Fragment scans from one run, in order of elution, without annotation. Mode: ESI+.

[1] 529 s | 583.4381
(133.086 6),(171.139 7),(183.175 4),(199.167 8),(227.201 100),(227.924 4),
(228.204 24),(255.230 11),(283.264 20),(311.289 5),(312.306 4),(369.792 5),
(412.784 4),(572.904 5),(574.918 10),(575.425 5),(576.418 4),(580.565 17),
(581.415 26),(581.920 19),(583.430 99)

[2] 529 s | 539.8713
(99.043 4),(102.090 4),(109.104 5),(183.173 4),(199.166 5),(227.200 100),
(228.203 24),(229.207 5),(255.231 18),(263.173 5),(289.155 5),(311.161 4),
(321.118 4),(321.190 4),(332.816 4),(384.213 7),(386.899 4),(431.276 4),
(509.241 4),(510.363 5),(524.418 4),(528.869 7),(529.366 5),(531.365 4),
(532.347 5),(537.389 30),(537.890 23),(539.866 78)

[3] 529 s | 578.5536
(97.067 7),(171.139 10),(227.201 25),(228.204 8),(245.939 6),(253.216 6),
(255.229 28),(256.242 13),(274.178 7),(281.251 6),(283.264 12),(314.883 6),
(357.903 6),(400.759 6),(542.833 8),(543.352 7),(572.903 6),(578.547 100)

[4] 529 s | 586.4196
(171.140 10),(172.138 7),(183.179 5),(199.166 13),(227.200 100),(228.200 13),
(250.909 7),(255.230 8),(284.264 5),(311.299 5),(332.816 5),(359.296 5),
(377.211 6),(542.333 12),(542.366 6),(551.325 6),(575.409 5),(577.886 6),
(583.430 57),(583.823 6),(583.893 43),(583.933 43),(584.424 29),(584.837 5),
(584.885 6),(586.412 69)

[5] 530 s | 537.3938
(133.087 6),(155.073 6),(184.892 5),(199.172 5),(200.197 5),(226.058 5),
(227.201 100),(228.205 30),(242.865 6),(255.233 11),(284.820 6),(305.152 5),
(331.791 5),(342.310 5),(369.785 4),(383.910 6),(469.301 6),(471.802 6),
(492.247 6),(493.902 5),(516.287 5),(528.862 5),(529.378 12),(531.338 7),
(537.387 61)

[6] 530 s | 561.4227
(109.100 4),(110.106 3),(124.081 4),(171.144 8),(177.109 3),(183.173 4),
(199.168 4),(227.201 100),(228.203 13),(255.234 3),(256.236 3),(271.230 3),
(283.261 4),(356.735 3),(364.763 4),(483.285 4),(521.658 3),(552.894 5),
(553.882 4),(559.389 16),(559.901 8),(561.415 61)

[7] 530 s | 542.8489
(95.085 8),(199.169 7),(227.199 100),(228.203 18),(229.211 6),(236.987 7),
(255.230 10),(280.309 9),(283.267 6),(293.902 4),(299.273 7),(314.336 8),
(365.143 7),(370.419 8),(421.841 7),(473.821 7),(501.781 8),(513.345 7),
(527.363 7),(531.355 5),(539.561 5),(539.862 35),(540.367 25),(540.534 58),
(540.866 13),(542.849 16)

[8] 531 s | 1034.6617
(199.168 8),(227.203 21),(255.235 16),(256.242 8),(283.266 12),(285.129 7),
(285.267 7),(304.083 6),(447.871 7),(672.314 6),(763.497 7),(816.538 6),
(821.738 6),(837.572 7),(949.170 6),(950.118 7),(950.628 6),(953.124 9),
(953.646 8),(954.617 7),(955.385 8),(979.221 8),(998.144 7),(999.859 7),
(1025.947 6),(1029.708 8),(1030.212 6),(1034.650 100)

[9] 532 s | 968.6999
(113.052 3),(129.053 3),(133.082 3),(137.062 5),(171.136 7),(199.174 8),
(227.202 100),(227.243 3),(228.204 10),(230.205 4),(255.225 4),(283.266 3),
(284.166 3),(340.851 3),(475.307 4),(730.553 3),(774.472 3),(789.948 3),
(799.667 3),(813.058 3),(888.046 3),(898.349 3),(916.604 3),(921.997 5),
(951.700 5),(962.667 5),(966.261 3),(968.687 64)

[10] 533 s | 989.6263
(118.096 3),(127.116 3),(199.169 5),(227.201 5),(245.055 2),(255.230 6),
(283.259 4),(284.260 2),(426.813 2),(481.246 2),(612.771 2),(686.502 2),
(821.681 2),(823.535 3),(882.616 2),(883.361 2),(901.660 2),(906.595 6),
(927.247 3),(933.912 2),(941.803 2),(953.585 3),(954.352 3),(967.900 3),
(973.655 3),(985.169 2),(986.151 5),(989.618 100)

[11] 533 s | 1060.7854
(98.106 4),(121.070 4),(133.085 6),(171.137 11),(199.093 5),(199.164 9),
(227.200 100),(228.205 18),(229.208 6),(255.231 22),(283.265 17),(284.265 7),
(481.283 5),(805.446 4),(890.917 4),(940.211 4),(973.634 10),(974.644 11),
(975.633 5),(1030.958 5),(1050.705 8),(1053.319 4),(1053.654 5),(1056.726 12),
(1057.759 13),(1058.635 7),(1058.710 9),(1059.216 14)

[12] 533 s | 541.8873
(161.097 7),(227.201 100),(228.205 21),(229.210 9),(253.217 8),(255.231 25),
(256.235 11),(257.024 8),(285.042 8),(390.903 7),(456.797 9),(459.801 9),
(494.429 8),(531.380 16),(533.375 9),(539.335 6),(539.403 16),(539.828 7),
(539.901 14),(540.352 8),(541.884 30)

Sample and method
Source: Homo sapiens
Mass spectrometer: maXis
Material: skin swab
Project: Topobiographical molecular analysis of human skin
